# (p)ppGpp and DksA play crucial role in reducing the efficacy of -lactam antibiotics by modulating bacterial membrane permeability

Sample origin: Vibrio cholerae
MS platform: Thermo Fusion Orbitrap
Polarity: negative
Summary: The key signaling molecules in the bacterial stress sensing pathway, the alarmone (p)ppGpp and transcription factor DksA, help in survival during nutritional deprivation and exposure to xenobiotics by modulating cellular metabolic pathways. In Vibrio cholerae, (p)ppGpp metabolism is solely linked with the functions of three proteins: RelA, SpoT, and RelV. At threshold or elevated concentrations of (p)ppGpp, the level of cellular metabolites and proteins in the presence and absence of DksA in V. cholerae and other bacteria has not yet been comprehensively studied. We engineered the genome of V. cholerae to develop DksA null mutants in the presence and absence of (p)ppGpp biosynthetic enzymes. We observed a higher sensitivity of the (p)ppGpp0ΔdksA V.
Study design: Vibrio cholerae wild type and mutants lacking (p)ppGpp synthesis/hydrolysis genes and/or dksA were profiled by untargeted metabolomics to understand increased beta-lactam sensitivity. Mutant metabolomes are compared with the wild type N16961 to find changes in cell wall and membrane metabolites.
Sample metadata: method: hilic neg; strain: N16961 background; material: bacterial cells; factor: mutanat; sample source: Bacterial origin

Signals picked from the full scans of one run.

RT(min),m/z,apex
19.50,148.026,7.4e3
19.50,321.211,6.9e3
19.53,220.971,3.6e4
19.53,172.958,3.2e4
19.53,167.983,1.6e4
19.53,110.036,8.6e3
19.53,136.051,7.9e3
19.53,221.155,7.7e3
19.53,228.008,6.9e3
19.53,121.040,6.2e3
19.53,297.280,5.8e3
19.53,94.030,5.4e3
19.53,309.280,5.3e3
19.53,295.264,4.9e3
19.56,234.150,3.0e4
19.56,352.213,2.9e4
19.56,328.169,2.0e4
19.56,311.296,1.3e4
19.56,157.052,1.1e4
19.56,337.311,1.1e4
19.56,172.063,1.0e4
19.56,171.068,1.0e4
19.56,122.036,9.9e3
19.56,235.122,9.2e3
19.56,330.166,8.4e3
19.56,212.989,8.3e3
19.56,202.960,8.2e3
19.56,148.051,6.6e3
19.56,326.111,6.3e3
19.59,91.030,2.8e4
19.59,97.041,1.4e4
19.59,460.915,7.6e3
19.59,130.041,7.5e3
19.59,134.036,7.4e3
19.59,82.030,6.3e3
19.59,184.994,6.0e3
19.59,666.060,5.5e3
19.59,144.057,4.9e3
19.62,467.244,2.0e4
19.62,132.057,8.5e3
19.62,194.906,7.5e3
19.62,119.025,7.2e3
19.62,206.155,7.1e3
19.62,105.046,6.7e3
19.62,72.009,5.9e3
19.62,144.045,5.1e3
19.62,124.051,5.1e3
19.62,387.276,4.9e3
19.65,109.041,2.9e4
19.65,125.900,8.3e3
19.65,108.020,7.5e3
19.65,114.936,6.7e3
19.65,132.900,5.2e3
19.65,136.941,4.8e3
19.68,106.041,3.7e4
19.68,346.928,1.4e4
19.68,118.041,1.3e4
19.68,95.025,1.1e4
19.68,406.950,1.1e4
19.68,244.961,1.1e4
19.68,156.001,9.0e3
19.68,123.056,7.2e3
19.68,151.040,7.0e3
19.68,384.883,6.9e3
19.68,624.746,6.7e3
19.68,416.848,6.3e3
19.68,344.931,6.0e3
19.68,420.965,5.9e3
19.68,374.986,5.6e3
19.68,394.905,5.3e3
19.68,367.358,5.0e3
19.70,125.899,7.3e3
19.70,414.359,6.6e3
19.70,422.961,5.4e3
19.70,178.062,5.0e3
19.73,179.038,3.7e4
19.73,123.902,1.9e4
19.73,196.994,1.4e4
19.73,334.896,1.2e4
19.73,120.057,8.2e3
19.73,410.944,6.1e3
19.73,426.878,5.1e3
19.76,459.327,1.8e4
19.76,92.025,1.0e4
19.76,409.312,6.6e3
19.76,215.033,5.2e3
19.79,468.810,1.0e4
19.79,180.840,7.6e3
19.79,519.348,7.0e3
19.79,354.841,6.5e3
19.79,134.866,5.0e3
19.82,558.892,5.4e3
19.82,158.127,4.8e3
19.85,232.979,7.2e3
19.85,189.089,5.9e3
19.88,158.970,4.1e4
19.88,442.826,7.1e3
19.88,154.947,6.8e3
19.88,372.831,5.4e3
19.88,468.868,5.0e3
19.91,252.893,3.3e4
19.91,378.886,5.2e3
19.94,448.847,7.2e3
19.94,566.769,5.9e3
19.97,136.892,2.8e4
19.97,506.805,8.5e3
19.97,540.745,7.9e3
19.97,468.792,6.6e3
20.00,318.864,1.1e4
20.00,588.751,7.1e3
20.00,426.801,6.2e3
20.03,164.021,8.9e3
20.03,416.841,7.2e3
20.03,108.021,6.0e3
20.03,370.992,5.8e3
20.06,336.888,4.9e3
20.09,270.859,4.4e4
20.09,114.980,4.2e4
20.09,254.891,9.9e3
20.09,432.815,9.3e3
20.09,458.800,7.8e3
20.09,526.769,7.5e3
20.12,368.836,2.9e4
20.12,236.919,2.0e4
20.12,274.854,5.5e3
20.15,490.774,7.8e3
20.15,396.839,6.1e3
20.15,530.793,5.4e3
20.15,508.728,5.2e3
20.18,394.859,1.4e4
20.18,100.985,5.0e3
20.21,98.967,5.2e4
20.21,94.980,2.1e4
20.21,370.815,1.6e4
20.21,238.859,1.1e4
20.21,542.743,7.6e3
20.21,214.871,6.0e3
20.21,522.779,5.9e3
20.24,159.965,2.0e4
20.24,328.823,1.2e4
20.24,542.725,5.0e3
20.27,272.856,2.2e4
20.27,350.870,1.6e4
20.27,500.729,5.6e3
20.27,121.039,5.2e3
20.27,514.819,5.1e3
20.27,116.978,4.8e3
20.30,360.312,4.9e4
20.30,296.882,2.0e4
20.30,346.297,9.9e3
20.30,566.704,7.2e3
20.30,298.862,6.7e3
20.30,444.748,6.1e3
20.33,326.825,2.2e4
20.33,334.838,2.1e4
20.33,90.936,1.9e4
20.33,310.851,1.7e4
20.33,372.813,9.2e3
20.33,410.826,6.3e3
20.33,160.968,5.7e3
20.33,544.722,5.3e3
20.33,434.795,4.8e3
20.36,158.970,5.3e4
20.36,114.980,4.8e4
20.36,264.843,1.1e4
20.36,402.756,1.0e4
20.36,135.895,1.0e4
20.36,408.828,1.0e4
20.36,134.944,7.9e3
20.36,336.837,6.8e3
20.36,470.790,6.5e3
20.38,116.959,1.5e4
20.38,442.768,1.4e4
20.38,392.797,8.6e3
20.38,506.748,7.5e3
20.38,92.933,7.3e3
20.38,200.174,4.9e3
20.41,460.797,7.7e3
20.41,524.772,7.6e3
20.41,564.707,6.3e3
20.41,446.745,6.1e3
20.41,118.918,5.6e3
20.41,134.036,5.4e3
20.41,352.868,5.3e3
20.41,296.817,5.3e3
20.41,600.702,5.1e3
20.41,248.869,4.8e3
20.44,228.848,3.4e4
20.44,344.791,2.7e4
20.44,372.794,6.2e3
20.47,236.861,4.4e4
20.47,482.704,8.1e3
20.47,508.746,6.2e3
20.47,252.979,5.1e3
20.50,408.771,1.3e4
20.50,410.769,8.0e3
20.50,466.730,7.1e3
20.53,160.949,2.2e4
20.53,312.792,1.1e4
20.53,286.807,1.0e4
